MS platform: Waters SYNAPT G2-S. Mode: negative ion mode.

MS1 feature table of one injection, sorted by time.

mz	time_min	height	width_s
567.298	7.29	5.7e2	8
462.283	7.29	4.9e2	6
393.226	7.29	4.4e2	8
509.217	7.31	4.0e3	7
324.119	7.31	2.6e3	46
569.329	7.31	2.3e3	4
335.059	7.31	1.8e3	8
478.262	7.31	1.3e3	7
556.326	7.31	1.2e3	11
146.961	7.31	8.4e2	33
645.326	7.31	8.1e2	5
645.190	7.31	6.3e2	8
310.632	7.31	5.3e2	25
238.931	7.31	5.0e2	34
583.254	7.31	4.9e2	6
513.139	7.31	4.5e2	5
561.308	7.32	4.2e3	12
515.266	7.32	2.7e3	6
549.304	7.32	1.8e3	5
338.121	7.32	1.7e3	5
629.296	7.32	8.3e2	10
527.153	7.32	5.3e2	8
389.251	7.32	4.1e2	7
313.118	7.35	4.5e3	5
270.134	7.35	3.1e3	5
577.204	7.35	7.4e2	7
538.319	7.35	6.9e2	5
547.289	7.37	4.6e3	5
481.206	7.37	2.8e3	5
597.224	7.37	1.3e3	5
503.189	7.37	1.2e3	5
367.210	7.37	8.2e2	8
540.297	7.37	7.1e2	5
503.299	7.37	6.3e2	29
453.262	7.37	4.6e2	7
452.258	7.37	4.6e2	15
717.343	7.39	2.8e3	8
473.326	7.39	8.4e2	6
260.090	7.39	4.1e2	9
535.326	7.40	1.5e3	10
520.908	7.40	9.3e2	28
494.191	7.40	7.8e2	3
785.327	7.40	6.7e2	7
653.289	7.40	5.9e2	7
527.270	7.40	5.1e2	11
525.297	7.40	5.0e2	5
183.139	7.40	4.6e2	4
647.342	7.42	2.9e3	4
529.282	7.42	1.2e3	22
330.137	7.42	1.1e3	5
715.327	7.42	7.3e2	4
429.211	7.42	6.3e2	3
389.195	7.42	6.1e2	5
255.122	7.42	4.8e2	6
297.117	7.42	4.2e2	19
486.162	7.44	3.1e3	4
503.336	7.44	1.5e3	6
379.174	7.44	1.2e3	5
663.371	7.44	6.9e2	6
509.274	7.44	6.4e2	4
533.309	7.46	1.9e3	5
154.948	7.46	7.1e2	75
628.245	7.46	6.3e2	7
520.272	7.46	4.9e2	7
516.292	7.46	4.9e2	12
508.272	7.46	4.7e2	12
307.153	7.46	4.5e2	7
285.169	7.46	4.4e2	8
610.300	7.46	4.3e2	4
471.237	7.46	4.2e2	24
521.268	7.46	4.0e2	8
634.262	7.47	4.7e3	8
517.282	7.47	4.0e3	7
702.249	7.47	3.2e3	8
469.279	7.47	2.7e3	4
304.118	7.47	2.7e3	4
559.247	7.47	1.8e3	6
372.105	7.47	1.4e3	4
365.232	7.47	1.1e3	4
663.334	7.47	7.0e2	5
838.228	7.47	6.4e2	5
696.231	7.47	6.3e2	6
764.218	7.47	6.2e2	11
1019.564	7.47	6.2e2	8
545.277	7.47	6.0e2	9
326.128	7.47	5.7e2	6
502.291	7.47	5.6e2	4
546.277	7.47	4.8e2	6
433.220	7.47	4.7e2	4
501.320	7.49	3.4e3	5
675.337	7.49	2.2e3	6
770.235	7.49	1.8e3	7
569.309	7.49	1.5e3	5
556.246	7.49	1.1e3	16
480.278	7.49	7.8e2	8
545.311	7.49	7.6e2	6
743.323	7.49	7.1e2	3
530.278	7.49	6.7e2	12
585.269	7.49	6.6e2	10
636.265	7.49	6.3e2	8
558.242	7.49	6.1e2	14
361.156	7.49	5.6e2	14
417.213	7.49	5.1e2	7
480.175	7.49	4.7e2	7
335.101	7.51	3.9e3	5
661.356	7.51	2.5e3	5
269.130	7.51	1.8e3	7
403.087	7.51	1.6e3	5
271.154	7.51	1.4e3	6
729.341	7.51	8.3e2	5
480.275	7.51	6.7e2	9
521.277	7.51	4.3e2	9
621.324	7.54	3.7e3	4
510.288	7.54	1.9e3	8
371.243	7.54	7.7e2	5
347.186	7.54	6.9e2	26
307.116	7.54	4.8e2	38
306.918	7.54	4.4e2	32
485.289	7.55	3.5e3	5
375.274	7.55	3.4e3	6
547.289	7.55	2.7e3	5
459.165	7.55	1.4e3	5
443.262	7.55	1.3e3	6
517.316	7.55	1.2e3	4
420.192	7.55	1.1e3	6
530.127	7.55	1.1e3	4
249.111	7.55	7.5e2	5
325.631	7.55	4.9e2	19
486.164	7.57	3.2e3	6
508.145	7.57	2.1e3	3
543.298	7.57	1.6e3	7
199.134	7.57	1.4e3	7
494.191	7.57	9.9e2	6
476.246	7.57	9.1e2	8
585.302	7.57	6.8e2	5
611.287	7.57	4.6e2	5
309.101	7.57	4.5e2	14
501.289	7.59	3.4e3	14
391.212	7.59	3.0e3	4
838.221	7.59	8.5e2	12
582.243	7.59	7.7e2	6
315.115	7.59	5.0e2	20
149.061	7.60	4.0e3	4
489.320	7.60	3.9e3	7
217.048	7.60	3.4e3	4
363.216	7.60	2.5e3	4
557.307	7.60	1.9e3	7
635.266	7.60	1.4e3	6
554.313	7.60	1.3e3	6
670.336	7.60	1.3e3	4
288.621	7.60	1.1e3	14
394.167	7.60	8.4e2	7
372.183	7.60	7.5e2	11
516.286	7.60	6.5e2	8
431.205	7.60	6.3e2	5
502.286	7.60	5.5e2	17
375.181	7.60	4.4e2	19
267.114	7.62	4.5e3	4
492.277	7.62	3.8e3	6
329.233	7.62	1.7e3	4
397.220	7.62	8.5e2	3
325.628	7.62	7.2e2	24
560.263	7.62	6.9e2	4
545.272	7.64	3.0e3	4
344.152	7.64	1.6e3	7
555.293	7.64	1.5e3	5
599.285	7.64	1.5e3	8
353.233	7.64	1.3e3	3
546.283	7.64	6.5e2	7
421.220	7.64	5.1e2	8
207.139	7.66	8.0e2	5
418.176	7.66	5.6e2	6
399.220	7.66	4.9e2	5
519.276	7.66	4.6e2	31
287.612	7.66	4.2e2	36
815.564	7.67	4.5e3	6
465.238	7.67	4.3e3	5
537.236	7.67	3.2e3	5
405.263	7.67	3.0e3	10
503.266	7.67	2.1e3	5
515.300	7.67	2.1e3	8
747.215	7.67	2.0e3	5
467.236	7.67	1.6e3	5
673.209	7.67	1.5e3	4
605.223	7.67	1.5e3	5
444.173	7.67	1.3e3	4
482.294	7.67	1.1e3	6
815.200	7.67	9.4e2	7
403.247	7.67	8.8e2	8
741.195	7.67	8.6e2	5
883.189	7.67	5.9e2	6
583.284	7.67	5.4e2	14
601.211	7.67	5.0e2	8
523.282	7.69	1.9e3	4
349.201	7.69	1.6e3	4
511.157	7.69	1.4e3	4
491.238	7.69	1.1e3	4
657.247	7.69	9.9e2	35
953.003	7.69	8.9e2	5
431.228	7.69	5.5e2	7
669.195	7.69	5.0e2	6
535.223	7.69	4.9e2	4
165.979	7.72	3.7e3	5
571.323	7.72	2.6e3	4
373.259	7.72	2.0e3	7
529.279	7.72	1.6e3	8
783.318	7.72	1.1e3	6
617.330	7.72	8.6e2	6
471.310	7.74	2.2e3	6
556.329	7.74	1.7e3	8
443.082	7.74	8.8e2	6
78.959	7.74	8.1e2	8
309.129	7.74	4.8e2	15
232.925	7.74	4.7e2	11
238.078	7.74	4.6e2	32
353.113	7.75	1.8e3	8
72.993	7.75	1.6e3	4
561.266	7.75	1.4e3	6
661.358	7.75	1.2e3	5
478.261	7.75	1.2e3	6
195.139	7.75	1.2e3	7
646.333	7.75	7.5e2	7
1110.085	7.75	7.3e2	5
485.325	7.75	6.6e2	4
291.163	7.75	5.8e2	17
623.342	7.75	4.9e2	4
893.475	7.75	4.9e2	4
387.147	7.77	1.8e3	6
319.113	7.77	1.3e3	3
387.101	7.77	6.2e2	4
553.312	7.77	6.2e2	8
729.343	7.77	5.4e2	5
516.277	7.77	4.8e2	9
523.281	7.79	2.6e3	6
317.631	7.79	2.1e3	30
381.191	7.79	8.8e2	4
491.190	7.79	7.5e2	4
465.320	7.79	5.2e2	7
599.288	7.79	4.8e2	6
562.279	7.80	1.2e3	8
343.175	7.80	9.2e2	5
547.287	7.80	8.2e2	9
534.282	7.80	5.8e2	15
305.176	7.80	5.2e2	11
341.003	7.80	4.5e2	6
557.308	7.82	3.9e3	3
393.264	7.82	1.7e3	7
558.282	7.82	1.6e3	9
568.329	7.82	1.5e3	6
349.200	7.82	1.4e3	4
661.321	7.82	1.0e3	4
633.325	7.82	4.7e2	5
423.274	7.84	4.3e3	6
383.207	7.84	4.1e3	4
511.157	7.84	3.6e3	4
485.290	7.84	2.5e3	4
515.120	7.84	1.6e3	4
553.277	7.84	6.5e2	4
421.280	7.84	6.1e2	4
521.282	7.84	4.7e2	11
337.126	7.86	3.5e3	6
473.250	7.86	3.1e3	8
747.213	7.86	2.4e3	7
541.235	7.86	9.1e2	7
296.616	7.86	8.9e2	28
741.201	7.86	8.2e2	14
463.306	7.86	5.8e2	7
318.632	7.86	5.3e2	7
537.236	7.87	3.9e3	5
547.196	7.87	3.2e3	5
519.292	7.87	3.0e3	4
605.224	7.87	2.5e3	5
491.239	7.87	1.9e3	4
443.256	7.87	1.9e3	7
72.993	7.87	1.8e3	4
533.224	7.87	1.6e3	6
673.212	7.87	1.2e3	8
471.274	7.87	8.9e2	7
353.232	7.87	8.0e2	6
408.148	7.87	7.1e2	8
267.114	7.90	4.5e3	5
217.160	7.90	2.9e3	5
150.056	7.90	2.4e3	5
815.201	7.90	1.1e3	7
591.317	7.90	8.9e2	6
521.270	7.90	7.2e2	13
741.195	7.90	6.8e2	6
669.200	7.90	6.3e2	7
213.149	7.90	5.8e2	4
528.271	7.90	4.5e2	16
269.121	7.90	4.4e2	10
325.157	7.92	2.5e3	9
499.305	7.94	3.5e3	3
539.298	7.94	2.9e3	7
516.305	7.94	5.7e2	6
305.179	7.94	4.8e2	30
224.938	7.94	4.1e2	3
443.170	7.95	3.8e3	5
393.191	7.95	1.7e3	5
374.200	7.95	8.0e2	6
480.278	7.95	7.1e2	15
635.280	7.95	5.7e2	7
535.324	7.95	5.6e2	5
461.253	7.95	5.5e2	3
349.201	7.95	4.3e2	7
174.956	7.97	4.1e3	23
112.986	7.97	3.7e3	23
715.328	7.97	1.8e3	4
531.295	7.97	1.8e3	5
180.973	7.97	1.3e3	22
313.155	7.97	6.3e2	6
520.909	7.97	6.0e2	21
395.207	7.97	5.8e2	16
476.247	7.99	2.4e3	6
316.948	7.99	1.7e3	22
503.335	7.99	1.7e3	5
433.279	7.99	1.3e3	4
571.323	7.99	9.9e2	6
681.290	7.99	5.0e2	8
149.061	8.00	4.1e3	4
613.301	8.00	2.3e3	9
528.108	8.00	2.2e3	3
445.186	8.00	1.8e3	5
384.935	8.00	9.9e2	17
333.137	8.00	6.3e2	7
363.180	8.00	5.7e2	33
465.226	8.00	5.3e2	4
301.119	8.00	4.3e2	18
541.238	8.02	4.3e3	4
451.269	8.02	4.2e3	4
474.231	8.02	2.6e3	7
609.225	8.02	2.5e3	3
677.211	8.02	1.3e3	3
389.269	8.02	1.2e3	3
441.301	8.02	4.2e2	4
611.247	8.02	4.2e2	8
633.363	8.02	4.1e2	7
523.282	8.04	2.3e3	3
525.280	8.04	1.2e3	5
623.341	8.04	1.1e3	5
281.621	8.04	8.9e2	20
425.305	8.04	7.1e2	3
609.301	8.06	3.7e3	4
440.158	8.06	3.6e3	9
508.146	8.06	2.2e3	8
469.295	8.06	2.1e3	5
677.286	8.06	2.0e3	5
351.181	8.06	1.4e3	7
213.150	8.06	1.4e3	5
745.274	8.06	1.3e3	6
509.255	8.06	9.9e2	11
253.145	8.06	8.1e2	8
227.129	8.06	7.6e2	5
527.270	8.06	7.6e2	21
576.133	8.06	7.3e2	7
501.284	8.06	6.8e2	12
341.151	8.08	2.4e3	8
295.155	8.08	1.6e3	6
713.313	8.08	8.4e2	7
553.276	8.08	7.7e2	13
550.217	8.08	5.8e2	8
645.326	8.10	1.6e3	7
583.287	8.10	1.1e3	7
508.309	8.10	1.1e3	7
647.378	8.10	9.5e2	7
351.096	8.10	4.1e2	7
315.180	8.12	1.9e3	4
555.292	8.12	1.8e3	9
197.155	8.12	1.5e3	4
163.034	8.12	1.0e3	13
206.898	8.12	7.0e2	20
350.197	8.12	6.3e2	5
342.872	8.12	5.2e2	21
309.132	8.12	4.0e2	6
492.277	8.14	3.6e3	8
241.144	8.14	1.6e3	5
441.161	8.14	8.7e2	7
397.223	8.14	5.2e2	22
352.158	8.14	5.1e2	8
568.360	8.14	5.0e2	22
490.262	8.15	8.4e2	12
548.202	8.15	6.7e2	7
284.965	8.15	5.7e2	4
459.272	8.17	3.6e3	4
149.061	8.17	3.4e3	4
297.107	8.17	2.9e3	5
637.295	8.17	1.6e3	6
527.258	8.17	1.5e3	7
333.132	8.17	1.2e3	14
351.074	8.17	1.1e3	4
299.142	8.17	1.0e3	10
584.239	8.17	8.6e2	8
633.361	8.17	7.9e2	4
512.267	8.17	7.0e2	53
511.274	8.17	6.0e2	9
560.262	8.17	5.4e2	11
542.279	8.17	4.3e2	28
677.213	8.19	2.5e3	4
609.300	8.19	1.9e3	4
517.316	8.19	1.8e3	4
